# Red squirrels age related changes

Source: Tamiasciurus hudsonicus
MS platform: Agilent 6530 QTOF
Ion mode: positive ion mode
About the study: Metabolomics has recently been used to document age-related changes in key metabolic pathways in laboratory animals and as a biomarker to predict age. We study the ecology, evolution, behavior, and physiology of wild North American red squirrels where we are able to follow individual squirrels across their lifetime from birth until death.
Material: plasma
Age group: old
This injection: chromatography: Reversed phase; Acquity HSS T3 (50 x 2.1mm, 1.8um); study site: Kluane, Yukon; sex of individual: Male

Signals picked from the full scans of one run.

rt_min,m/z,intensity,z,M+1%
14.36,367.139,1.2e4,1,19
14.36,252.157,6.9e3,-,-
14.36,230.175,4.6e3,-,-
14.36,212.164,3.7e3,-,-
14.37,356.133,4.0e3,2,40
14.38,249.168,1.6e4,-,-
14.38,303.232,1.2e4,1,22
14.38,497.275,1.1e4,1,34
14.38,321.243,9.3e3,1,25
14.38,250.164,6.1e3,-,-
14.38,515.285,4.8e3,1,30
14.38,691.326,3.8e3,1,46
14.38,461.254,6.7e3,1,34
14.38,729.265,3.0e3,1,43
14.40,328.248,2.7e3,-,-
14.44,181.088,8.0e3,-,-
14.44,553.258,2.7e3,-,-
14.45,163.112,1.1e4,1,17
14.46,425.183,2.8e3,1,21
14.48,462.266,3.0e3,1,41
14.50,539.283,1.4e4,1,31
14.51,534.326,4.6e3,-,-
14.53,225.113,1.0e4,1,13
14.53,247.095,8.6e3,1,16
14.53,301.215,3.9e3,-,-
14.56,535.253,6.1e3,-,-
14.56,231.137,3.1e3,-,-
14.56,209.152,2.9e3,1,21
14.57,531.222,6.7e3,1,28
14.57,297.183,2.8e3,-,-
14.57,191.146,2.7e3,-,-
14.58,529.206,3.7e3,1,32
14.58,313.181,2.8e3,-,-
14.58,331.192,6.0e3,-,-
14.59,819.337,3.9e3,2,154
14.60,819.838,6.6e3,2,50
14.60,819.587,6.1e3,2,76
14.60,349.203,4.4e3,-,-
14.61,379.213,8.0e3,1,26
14.61,373.200,3.5e3,-,-
14.61,371.183,3.2e3,1,20
14.61,401.196,2.6e3,-,-
14.63,289.214,4.0e3,-,-
14.63,317.211,3.8e3,-,-
14.63,335.222,7.0e3,1,24
14.63,299.202,4.4e3,1,24
14.63,546.292,3.1e3,-,-
14.64,551.245,7.4e3,1,35
14.65,214.180,6.1e3,-,-
14.66,253.143,1.4e4,-,-
14.66,268.189,5.8e3,-,-
14.66,517.241,2.9e3,1,34
14.69,263.127,2.7e3,-,-
14.71,223.132,2.7e3,-,-
14.73,261.113,1.1e4,-,-
14.73,158.006,3.2e3,-,-
14.73,239.129,3.2e3,1,20
14.74,184.989,4.9e3,-,-
14.76,301.142,4.1e3,1,19
14.76,475.236,2.8e3,-,-
14.77,230.139,6.4e3,-,-
14.77,562.321,2.9e3,-,-
14.78,252.121,1.0e4,-,-
14.78,237.112,7.5e3,1,16
14.78,359.260,5.5e3,1,23
14.78,169.123,3.0e3,-,-
14.80,551.244,5.8e3,-,-
14.81,337.237,8.4e3,1,24
14.82,191.164,5.8e3,-,-
14.82,531.227,2.7e3,1,31
14.82,289.216,2.6e3,1,21
14.83,205.087,4.9e3,-,-
14.83,115.112,3.4e3,-,-
14.83,531.221,2.7e3,1,32
14.83,59.050,5.0e3,-,-
14.83,411.202,2.7e3,-,-
14.84,412.269,4.4e3,-,-
14.85,535.252,1.1e4,1,30
14.85,238.178,4.8e3,-,-
14.86,301.217,1.2e4,1,25
14.86,319.227,9.0e3,1,25
14.86,216.196,5.6e3,-,-
14.87,549.235,6.3e3,1,29
14.87,333.207,4.3e3,1,33
14.88,515.236,6.2e3,-,-
14.88,402.285,3.9e3,1,22
14.88,439.212,2.8e3,1,29
14.88,281.188,2.7e3,1,31
14.89,457.223,7.9e3,1,31
14.89,413.154,4.1e3,2,41
14.89,677.357,3.4e3,1,37
14.89,221.118,2.8e3,-,-
14.90,385.200,1.5e4,1,25
14.90,345.207,7.0e3,1,27
14.90,285.186,2.9e3,-,-
14.90,398.254,2.8e3,-,-
14.90,239.128,2.6e3,-,-
14.92,476.235,3.3e3,-,-
14.94,184.987,4.8e3,-,-
14.96,237.114,4.6e3,-,-
14.97,317.213,3.0e3,-,-
14.98,317.211,3.4e3,-,-
14.98,387.213,3.3e3,1,25
14.98,497.277,2.7e3,1,41
14.99,479.264,5.1e3,1,33
15.00,149.006,2.6e3,-,-
15.03,195.173,4.1e3,1,22
15.03,267.207,9.6e3,1,20
15.03,411.201,8.3e3,1,31
15.03,221.117,5.8e3,-,-
15.03,389.218,3.1e3,1,23
15.04,249.111,1.6e4,1,15
15.04,319.227,6.6e3,1,21
15.04,277.143,4.1e3,-,-
15.05,209.118,1.7e4,1,15
15.05,267.108,3.0e3,2,33
15.06,329.166,2.8e3,1,23
15.07,329.162,3.6e3,-,-
15.08,337.237,6.1e3,1,28
15.08,369.157,2.7e3,-,-
15.09,239.127,9.7e3,1,13
15.10,549.241,4.8e3,1,28
15.10,199.134,3.8e3,-,-
15.11,507.225,2.9e3,1,36
15.11,333.208,2.6e3,-,-
15.12,316.249,1.7e4,-,-
15.13,250.142,3.9e3,-,-
15.13,228.160,7.0e3,-,-
15.14,321.243,1.7e4,1,23
15.14,303.232,9.2e3,1,24
15.14,193.158,7.3e3,-,-
15.14,175.148,4.0e3,-,-
15.14,497.275,4.0e3,-,-
15.14,457.238,2.8e3,-,-
15.15,553.235,4.3e3,1,31
15.16,149.018,3.6e3,-,-
15.17,223.098,1.0e4,-,-
15.17,181.122,4.8e3,-,-
15.17,163.075,3.6e3,-,-
15.17,363.216,2.8e3,1,32
15.18,441.227,2.6e3,-,-
15.19,283.205,4.0e3,1,24
15.19,507.234,2.8e3,-,-
15.20,517.249,3.9e3,1,42
15.21,493.245,5.3e3,1,38
15.21,273.129,4.1e3,-,-
15.21,177.126,2.8e3,-,-
15.22,331.085,1.4e4,1,21
15.22,316.110,7.3e3,1,23
15.22,330.079,6.2e3,-,-
15.22,347.187,3.9e3,-,-
15.23,195.138,1.7e4,-,-
15.23,505.276,9.3e3,1,32
15.23,365.209,9.1e3,2,36
15.23,135.115,7.6e3,1,14
15.23,729.411,7.4e3,1,43
15.23,269.113,6.5e3,-,-
15.23,275.125,5.9e3,-,-
15.23,514.228,4.2e3,-,-
15.23,135.559,3.7e3,-,-
15.23,521.242,2.9e3,-,-
15.23,751.392,2.8e3,1,29
15.23,528.281,2.7e3,1,40
15.23,361.202,2.6e3,1,32
15.23,258.122,2.6e3,-,-
15.23,153.127,1.0e4,1,10
15.23,129.054,4.9e3,-,-
15.23,439.198,2.8e3,-,-
15.27,271.205,4.2e3,-,-
15.28,533.238,1.2e4,1,28
15.28,317.212,6.2e3,1,27
15.28,345.206,3.1e3,-,-
15.30,385.200,4.9e3,1,24
15.33,333.206,2.7e3,1,29
15.36,143.960,6.1e3,-,-
15.36,547.220,4.4e3,1,33
15.37,184.989,5.1e3,-,-
15.38,353.161,3.5e3,1,22
15.38,389.228,3.0e3,1,34
15.38,507.223,3.6e3,1,36
15.42,315.179,4.1e3,-,-
15.42,387.213,3.9e3,-,-
15.42,149.004,2.8e3,-,-
15.43,387.215,4.3e3,1,26
15.43,182.985,1.0e4,-,-
15.44,180.136,1.0e4,1,14
15.46,172.977,1.2e4,-,-
15.46,255.160,3.5e3,-,-
15.47,255.157,3.6e3,1,16
15.50,389.231,3.8e3,1,27
15.50,223.133,3.1e3,-,-
15.51,142.966,5.3e3,-,-
15.51,713.298,4.6e3,1,39
15.53,205.122,3.6e3,1,18
15.55,167.143,5.7e3,1,14
15.55,237.117,4.8e3,-,-
15.55,197.120,4.1e3,-,-
15.56,207.136,1.1e4,1,16
15.57,295.154,3.7e3,1,21
15.58,193.158,4.7e3,-,-
